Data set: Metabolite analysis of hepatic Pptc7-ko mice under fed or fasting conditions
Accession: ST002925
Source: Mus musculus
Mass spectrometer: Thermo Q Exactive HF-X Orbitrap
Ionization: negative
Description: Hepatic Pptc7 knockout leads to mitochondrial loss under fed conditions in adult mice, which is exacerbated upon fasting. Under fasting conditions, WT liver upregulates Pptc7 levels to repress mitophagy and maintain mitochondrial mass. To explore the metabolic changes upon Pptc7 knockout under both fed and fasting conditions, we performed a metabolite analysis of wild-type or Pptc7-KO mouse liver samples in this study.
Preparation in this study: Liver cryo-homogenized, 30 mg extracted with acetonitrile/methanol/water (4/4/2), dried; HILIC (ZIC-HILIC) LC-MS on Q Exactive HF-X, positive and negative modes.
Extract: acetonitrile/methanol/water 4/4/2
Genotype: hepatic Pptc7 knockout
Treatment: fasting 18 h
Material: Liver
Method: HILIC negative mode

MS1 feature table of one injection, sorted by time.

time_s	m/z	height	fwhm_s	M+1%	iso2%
96	212.9082	2.4e6	6	-	-
96	486.8760	1.8e6	5	-	-
96	583.2671	1.6e6	5	28	8
96	150.9200	1.5e6	6	-	-
96	148.9692	1.3e6	12	-	-
96	214.9065	1.1e6	6	-	-
96	243.8989	1.0e6	6	-	-
96	198.9035	9.7e5	7	-	-
96	176.9233	9.5e5	8	-	-
96	248.8932	9.2e5	4	-	-
96	147.9620	7.9e5	8	-	-
96	587.8277	7.3e5	5	-	-
96	152.9182	7.3e5	5	-	-
96	392.1859	7.2e5	5	20	-
96	668.2447	5.9e5	5	-	-
97	417.8727	1.9e6	5	-	-
97	124.9830	1.5e6	4	-	-
97	332.8948	1.2e6	5	-	-
97	571.8535	8.6e5	5	-	-
97	134.8936	6.6e5	7	-	-
97	290.0628	5.3e6	12	-	-
97	502.8502	1.2e6	5	-	-
97	599.2627	1.1e6	5	29	-
97	294.9850	8.3e5	6	-	-
99	500.2864	9.3e5	6	-	-
101	213.0432	4.9e6	8	7	5
101	151.0061	1.9e6	10	-	-
101	313.0861	6.0e5	6	-	-
102	119.9750	5.4e6	93	-	-
102	227.9967	1.4e6	6	-	-
102	225.9667	7.7e5	9	-	-
103	255.0119	5.9e5	30	-	-
104	214.1443	1.5e6	7	-	-
104	142.9634	6.8e5	6	-	-
104	254.1007	9.3e5	23	-	-
106	206.0122	6.6e5	13	-	-
107	337.0385	3.7e6	6	17	-
108	164.0014	6.3e5	11	-	-
109	72.9920	2.9e6	10	-	-
109	157.9619	1.4e6	6	-	-
109	80.9641	1.3e6	8	-	-
109	79.9563	1.2e6	11	-	-
109	100.0029	1.1e6	10	-	-
109	241.9406	8.1e5	6	-	-
111	503.2650	1.6e6	16	-	-
111	156.8348	7.8e5	5	-	-
111	135.9700	2.9e6	23	-	-
111	118.0580	2.3e6	11	-	-
111	108.9756	9.7e5	8	-	-
111	479.2649	7.0e5	15	-	-
113	429.2489	1.1e6	12	29	-
114	455.2649	3.1e6	19	28	-
114	457.2806	3.1e6	15	28	-
114	85.0032	2.1e6	10	-	-
114	596.2879	1.6e6	28	29	-
114	431.2648	1.2e6	15	26	-
114	517.2833	1.0e6	13	-	-
114	453.2493	8.1e5	8	-	-
114	133.0497	6.2e5	13	-	-
114	349.1802	5.8e5	9	-	-
115	200.0016	1.7e6	8	-	-
115	85.0648	6.1e5	9	-	-
115	91.0291	1.1e6	21	-	-
115	165.0549	9.8e5	14	-	-
116	118.0580	3.3e6	5	-	-
116	145.0496	1.3e6	5	-	-
116	143.0704	1.1e6	6	-	-
116	102.0267	8.6e5	12	-	-
116	447.2054	6.8e5	5	-	-
116	326.1398	6.4e5	17	-	-
116	511.2341	6.0e5	7	-	-
117	159.1017	2.8e6	6	10	-
117	351.2177	4.9e6	7	23	-
117	244.1372	3.9e6	13	14	-
117	180.0328	2.6e6	12	-	-
117	124.0063	2.4e6	10	-	-
119	155.0452	1.3e6	14	-	-
119	209.0449	8.2e5	32	-	-
121	80.9157	6.4e5	20	-	-
121	167.0817	6.3e5	13	-	-
121	151.0603	2.6e6	15	-	-
121	516.2886	2.2e6	10	-	-
121	197.0422	1.9e6	20	-	-
121	385.2231	8.9e5	10	-	-
123	137.9856	2.3e6	23	-	-
124	254.1758	1.2e6	13	-	-
124	103.0026	5.8e5	8	-	-
125	291.0207	1.5e6	16	-	-
125	345.1703	1.2e6	7	26	-
125	202.0326	1.1e6	32	-	-
125	116.9724	1.9e6	11	-	-
125	199.0581	1.6e6	14	-	-
125	117.1356	1.3e6	7	-	-
125	171.1018	8.1e5	26	-	-
125	154.8758	7.9e5	26	-	-
125	233.1520	6.3e5	7	-	-
125	155.1242	5.9e5	7	-	-
126	129.0547	5.2e6	18	-	-
126	349.2017	2.6e6	17	23	-
126	94.9796	5.2e6	46	-	-
